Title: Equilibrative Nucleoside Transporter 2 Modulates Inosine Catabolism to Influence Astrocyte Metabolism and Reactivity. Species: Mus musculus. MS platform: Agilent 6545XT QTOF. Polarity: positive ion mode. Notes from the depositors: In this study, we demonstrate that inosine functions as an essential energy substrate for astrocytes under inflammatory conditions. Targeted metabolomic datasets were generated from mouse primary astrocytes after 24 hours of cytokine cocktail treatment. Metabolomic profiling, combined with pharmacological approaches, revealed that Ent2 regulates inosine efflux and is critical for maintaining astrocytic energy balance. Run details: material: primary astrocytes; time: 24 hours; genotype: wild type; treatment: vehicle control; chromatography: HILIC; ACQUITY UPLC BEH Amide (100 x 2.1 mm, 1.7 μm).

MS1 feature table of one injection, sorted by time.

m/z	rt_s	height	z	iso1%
144.080	135	4.6e2	-	-
233.156	135	4.5e2	-	-
167.089	135	3.9e2	-	-
154.085	135	3.8e2	-	-
117.058	135	3.5e2	-	-
95.060	136	9.7e2	-	-
253.075	136	9.3e2	-	-
240.043	136	8.3e2	-	-
124.085	136	5.4e2	-	-
250.986	136	3.6e2	-	-
196.053	136	3.4e2	-	-
199.108	136	3.1e2	-	-
205.096	136	8.4e2	-	-
392.195	136	7.2e2	-	-
421.328	136	5.1e2	-	-
155.070	136	4.7e2	-	-
143.072	136	3.8e2	-	-
88.039	136	3.7e2	-	-
94.065	136	3.7e2	-	-
303.144	136	3.3e2	-	-
98.070	136	3.1e2	-	-
239.127	136	2.4e2	-	-
109.039	137	3.5e2	-	-
156.077	137	5.9e2	-	-
125.096	137	3.5e2	-	-
157.086	137	3.3e2	-	-
111.080	138	8.7e2	-	-
136.075	138	4.2e2	-	-
180.102	138	3.6e2	-	-
169.085	138	7.4e2	-	-
82.998	138	6.4e2	-	-
182.080	138	5.8e2	-	-
170.081	138	2.9e2	-	-
223.976	139	9.9e2	-	-
121.101	139	7.6e2	-	-
116.071	139	6.2e2	-	-
307.044	139	4.6e2	-	-
196.169	139	3.1e2	-	-
355.117	139	6.0e2	-	-
253.127	139	5.2e2	-	-
242.126	140	7.4e2	-	-
215.137	140	4.3e2	-	-
393.285	140	3.4e2	-	-
113.060	140	9.6e2	-	-
326.091	140	4.8e2	-	-
219.042	141	4.7e2	-	-
240.077	141	1.0e3	-	-
100.039	141	1.0e3	-	-
306.049	141	9.8e2	-	-
101.070	141	7.9e2	-	-
168.011	141	7.7e2	-	-
98.006	141	6.4e2	-	-
322.022	141	5.8e2	-	-
222.084	141	5.6e2	-	-
126.001	141	5.5e2	-	-
129.102	141	4.7e2	-	-
124.024	141	4.6e2	-	-
359.125	141	4.1e2	-	-
358.134	141	4.0e2	-	-
173.037	141	3.9e2	-	-
158.027	141	3.1e2	-	-
58.995	141	3.0e2	-	-
102.055	141	2.8e2	-	-
196.006	142	1.5e3	-	-
170.026	142	1.5e3	-	-
246.068	142	1.2e3	-	-
228.098	142	7.6e2	-	-
250.079	142	6.4e2	-	-
266.074	142	5.9e2	-	-
247.056	142	5.4e2	-	-
102.000	142	4.8e2	-	-
118.122	142	4.2e2	-	-
302.038	142	4.1e2	-	-
135.081	142	3.2e2	-	-
386.083	142	1.2e3	-	-
82.065	142	1.2e3	-	-
291.069	142	9.6e2	-	-
213.032	142	8.8e2	-	-
204.116	142	7.5e2	-	-
395.088	142	5.0e2	-	-
324.005	142	4.8e2	-	-
237.195	142	3.8e2	-	-
188.037	142	3.5e2	-	-
156.048	142	3.5e2	-	-
158.050	143	7.1e2	-	-
95.024	143	5.0e2	-	-
113.115	143	4.3e2	-	-
276.179	143	3.2e2	-	-
169.133	143	2.6e2	-	-
90.055	143	1.0e3	-	-
159.059	143	6.5e2	-	-
169.095	144	1.4e3	-	-
202.106	144	9.4e2	-	-
231.083	144	5.2e2	-	-
209.100	144	4.3e2	-	-
103.039	144	4.3e2	-	-
154.134	144	4.1e2	-	-
156.139	144	3.5e2	-	-
105.953	144	3.4e2	-	-
179.107	144	3.2e2	-	-
142.122	144	2.5e2	-	-
83.060	145	1.5e3	-	-
184.096	145	5.6e2	-	-
163.096	145	5.1e2	-	-
122.096	145	4.3e2	-	-
413.264	145	2.6e2	-	-
109.076	145	1.1e3	-	-
269.161	146	5.2e2	-	-
144.927	146	1.2e3	-	-
143.026	146	1.1e3	-	-
157.169	146	4.7e2	-	-
260.159	146	3.9e2	-	-
222.112	147	4.6e2	-	-
160.901	147	4.5e2	-	-
248.069	147	3.4e2	-	-
176.066	147	3.3e2	-	-
269.055	147	3.3e2	-	-
209.053	148	7.7e2	-	-
233.058	148	6.4e2	-	-
162.013	148	6.2e2	-	-
314.077	148	4.8e2	-	-
156.029	148	4.7e2	-	-
134.081	148	4.6e2	-	-
169.060	148	4.3e2	-	-
372.248	149	1.5e3	1	22
193.120	149	6.4e2	-	-
184.180	149	3.7e2	-	-
198.196	149	1.3e3	-	-
128.126	149	6.0e2	-	-
143.082	149	4.1e2	-	-
94.064	149	3.6e2	-	-
292.096	150	7.9e2	-	-
275.978	150	6.5e2	-	-
228.192	150	6.5e2	-	-
142.142	150	6.4e2	-	-
281.988	150	4.8e2	-	-
210.196	150	4.6e2	-	-
243.133	150	4.2e2	-	-
111.055	150	3.9e2	-	-
118.041	150	3.6e2	-	-
229.229	150	3.6e2	-	-
228.089	150	3.2e2	-	-
117.058	150	3.2e2	-	-
213.208	150	2.5e2	-	-
106.065	150	1.3e3	-	-
94.041	150	1.3e3	-	-
77.038	150	1.2e3	-	-
115.076	150	1.1e3	-	-
107.049	150	1.1e3	-	-
262.002	150	9.8e2	-	-
155.007	150	9.3e2	-	-
131.006	150	6.8e2	-	-
337.141	150	6.4e2	-	-
153.091	150	5.9e2	-	-
182.004	150	5.4e2	-	-
171.020	150	5.3e2	-	-
359.123	150	5.1e2	-	-
75.986	150	4.9e2	-	-
93.034	150	4.7e2	-	-
127.012	150	4.6e2	-	-
353.115	150	3.7e2	-	-
288.288	150	3.7e2	-	-
116.050	150	2.9e2	-	-
125.015	151	1.4e3	-	-
183.002	151	1.3e3	-	-
198.123	151	1.1e3	-	-
155.026	151	1.1e3	-	-
101.060	151	9.0e2	-	-
141.010	151	8.9e2	-	-
417.094	151	6.1e2	-	-
234.090	151	5.7e2	-	-
497.021	151	4.9e2	-	-
229.129	151	4.6e2	-	-
358.231	151	4.5e2	-	-
95.049	151	3.9e2	-	-
148.039	151	3.8e2	-	-
131.070	151	2.8e2	-	-
156.077	151	1.0e3	-	-
85.065	151	5.1e2	-	-
75.001	151	4.8e2	-	-
287.170	151	4.4e2	-	-
229.063	151	3.9e2	-	-
88.039	151	3.7e2	-	-
96.080	152	1.3e3	-	-
169.086	152	8.7e2	-	-
142.086	152	2.9e2	-	-
297.961	152	2.8e2	-	-
96.056	152	9.9e2	-	-
125.071	152	9.3e2	-	-
180.076	152	7.0e2	-	-
153.138	152	6.8e2	-	-
155.107	152	4.3e2	-	-
241.152	152	3.8e2	-	-
156.112	152	3.3e2	-	-
225.206	152	3.0e2	-	-
375.097	152	2.9e2	-	-
300.100	153	1.5e3	-	-
103.039	153	5.6e2	-	-
87.044	153	5.5e2	-	-
140.125	153	4.8e2	-	-
134.118	153	4.2e2	-	-
172.096	153	3.5e2	-	-
374.022	153	1.4e3	-	-
110.096	153	1.3e3	-	-
305.025	153	1.0e3	-	-
242.138	153	8.8e2	-	-
143.154	153	7.0e2	-	-
281.146	153	5.2e2	-	-
383.183	153	2.9e2	-	-
217.028	154	1.4e3	-	-
331.106	154	9.1e2	-	-
391.073	154	8.1e2	-	-
172.181	154	4.5e2	-	-
108.080	154	4.1e2	-	-
296.243	154	2.7e2	-	-
93.044	154	1.2e3	-	-
391.283	154	6.3e2	-	-
196.144	154	6.2e2	-	-
215.102	154	4.6e2	-	-
159.120	154	4.2e2	-	-
154.086	154	3.9e2	-	-
313.186	155	7.7e2	-	-
111.044	155	7.0e2	-	-
266.991	155	6.1e2	-	-
86.032	155	3.5e2	-	-
211.133	155	3.3e2	-	-
168.065	155	3.1e2	-	-
226.106	155	3.0e2	-	-
241.078	155	1.4e3	-	-
283.069	155	1.1e3	-	-
155.081	155	9.1e2	-	-
219.097	155	9.1e2	-	-
128.070	155	9.1e2	-	-
100.040	155	8.4e2	-	-
109.039	155	6.9e2	-	-
568.157	155	6.8e2	-	-
173.091	155	5.9e2	-	-
96.068	155	5.8e2	-	-
74.060	155	5.3e2	-	-
245.149	155	4.8e2	-	-
147.988	155	4.7e2	-	-
176.092	155	4.5e2	-	-
96.044	155	3.8e2	-	-
59.049	155	3.5e2	-	-
95.086	156	1.0e3	-	-
144.065	156	8.8e2	-	-
83.050	156	4.2e2	-	-
393.285	156	3.9e2	-	-
57.034	156	3.5e2	-	-
102.055	156	1.4e3	-	-
303.185	156	1.1e3	-	-
160.096	156	6.1e2	-	-
435.104	156	2.7e2	-	-
201.099	157	1.5e3	-	-
99.044	157	1.2e3	-	-
183.102	157	6.7e2	-	-
78.984	157	5.1e2	-	-
142.122	157	3.9e2	-	-
109.064	157	8.3e2	-	-
140.069	157	6.8e2	-	-
231.025	157	6.2e2	-	-
156.139	157	6.1e2	-	-
125.096	157	5.2e2	-	-
454.220	157	4.9e2	-	-
225.131	158	5.6e2	-	-
436.089	158	5.3e2	-	-
141.091	158	5.3e2	-	-
125.060	158	4.4e2	-	-
83.085	158	4.0e2	-	-
112.095	158	3.5e2	-	-
179.106	158	3.3e2	-	-
108.044	158	4.7e2	-	-
144.926	159	4.4e2	-	-
80.050	159	4.1e2	-	-
181.123	159	3.9e2	-	-
250.986	159	3.4e2	-	-
197.176	159	1.5e3	-	-
178.086	159	1.2e3	-	-
130.086	159	6.4e2	-	-
195.138	159	4.6e2	-	-
194.101	159	4.5e2	-	-
157.060	159	3.9e2	-	-
166.086	159	3.5e2	-	-
342.194	160	1.3e3	-	-
128.953	160	8.5e2	-	-
165.090	160	3.6e2	-	-
126.066	160	7.0e2	-	-
282.052	160	3.5e2	-	-
413.265	160	3.1e2	-	-
167.107	161	7.8e2	-	-
143.117	161	7.6e2	-	-
243.042	161	7.2e2	-	-
251.982	161	5.8e2	-	-
155.117	161	3.9e2	-	-
196.168	161	3.8e2	-	-
447.343	161	2.7e2	-	-
116.016	161	9.4e2	-	-
123.054	162	1.1e3	-	-
130.159	162	8.6e2	-	-
81.045	162	5.5e2	-	-
137.097	162	4.7e2	-	-
222.112	162	7.1e2	-	-
122.096	163	4.6e2	-	-
88.087	163	9.9e2	-	-
242.133	164	5.4e2	-	-
435.985	164	4.2e2	-	-
277.061	164	3.0e2	-	-
128.018	164	1.1e3	-	-
501.064	164	1.0e3	-	-
163.976	164	9.3e2	-	-
419.242	164	5.8e2	-	-
376.050	164	5.5e2	-	-
648.059	164	4.5e2	-	-
147.077	164	3.2e2	-	-
91.054	165	9.3e2	-	-
670.041	165	5.0e2	-	-
539.018	165	3.9e2	-	-
142.032	165	3.8e2	-	-
398.031	165	1.3e3	-	-
795.055	165	8.2e2	-	-
303.184	165	6.3e2	-	-
626.078	165	5.3e2	-	-
258.216	165	4.9e2	-	-
166.059	165	4.0e2	-	-
105.953	165	3.7e2	-	-
198.086	165	3.6e2	-	-
237.195	165	3.4e2	-	-
123.044	166	1.2e3	-	-
194.117	166	9.2e2	-	-
775.070	166	6.3e2	-	-
95.049	166	5.6e2	-	-
121.064	166	4.5e2	-	-
189.086	166	4.3e2	-	-
241.002	166	3.1e2	-	-
171.149	166	2.7e2	-	-
108.011	166	1.3e3	-	-
234.127	166	6.3e2	-	-
545.027	166	5.5e2	-	-
196.178	166	4.3e2	-	-
413.999	166	3.7e2	-	-
276.100	166	3.7e2	-	-
211.134	166	3.3e2	-	-
81.913	166	2.8e2	-	-
119.049	167	7.6e2	-	-
214.190	167	5.1e2	-	-
157.169	167	3.9e2	-	-
147.043	167	4.9e2	-	-
817.036	167	3.3e2	-	-
266.233	168	1.5e3	-	-
103.955	168	7.8e2	-	-
166.134	168	7.7e2	-	-
294.999	168	5.8e2	-	-
335.105	168	4.9e2	-	-
330.195	168	3.6e2	-	-
239.222	168	3.1e2	-	-
692.023	168	2.9e2	-	-
420.014	168	9.8e2	-	-
359.123	168	5.4e2	-	-
210.196	168	3.5e2	-	-
98.060	169	9.8e2	-	-
127.024	169	8.6e2	-	-
208.180	169	8.2e2	-	-
113.071	169	6.4e2	-	-
174.160	169	4.0e2	-	-
457.966	169	3.1e2	-	-
55.054	169	6.8e2	-	-
463.977	169	4.4e2	-	-
124.076	169	3.8e2	-	-
130.141	170	5.9e2	-	-
342.235	170	5.7e2	-	-
82.914	170	2.5e2	-	-
316.981	170	9.2e2	-	-
317.196	170	6.9e2	-	-
441.995	170	5.6e2	-	-
288.982	170	4.7e2	-	-
185.959	171	1.3e3	-	-
332.956	171	5.4e2	-	-
149.117	173	7.3e2	-	-
182.082	176	8.9e2	-	-
165.054	177	1.1e3	-	-
316.981	177	7.9e2	-	-
123.043	177	5.1e2	-	-
145.050	178	1.3e3	-	-
200.094	178	1.2e3	-	-
228.190	178	6.3e2	-	-
245.971	178	4.4e2	-	-
463.977	178	3.6e2	-	-
144.102	178	8.7e2	-	-
95.060	178	4.2e2	-	-
125.025	178	3.7e2	-	-
104.081	179	9.3e2	-	-
310.965	179	5.6e2	-	-
156.113	179	4.6e2	-	-
359.123	179	4.5e2	-	-
201.100	179	3.4e2	-	-
141.065	179	1.3e3	-	-
241.201	179	8.8e2	-	-
262.121	179	5.5e2	-	-
103.086	179	5.0e2	-	-
695.880	179	4.6e2	-	-
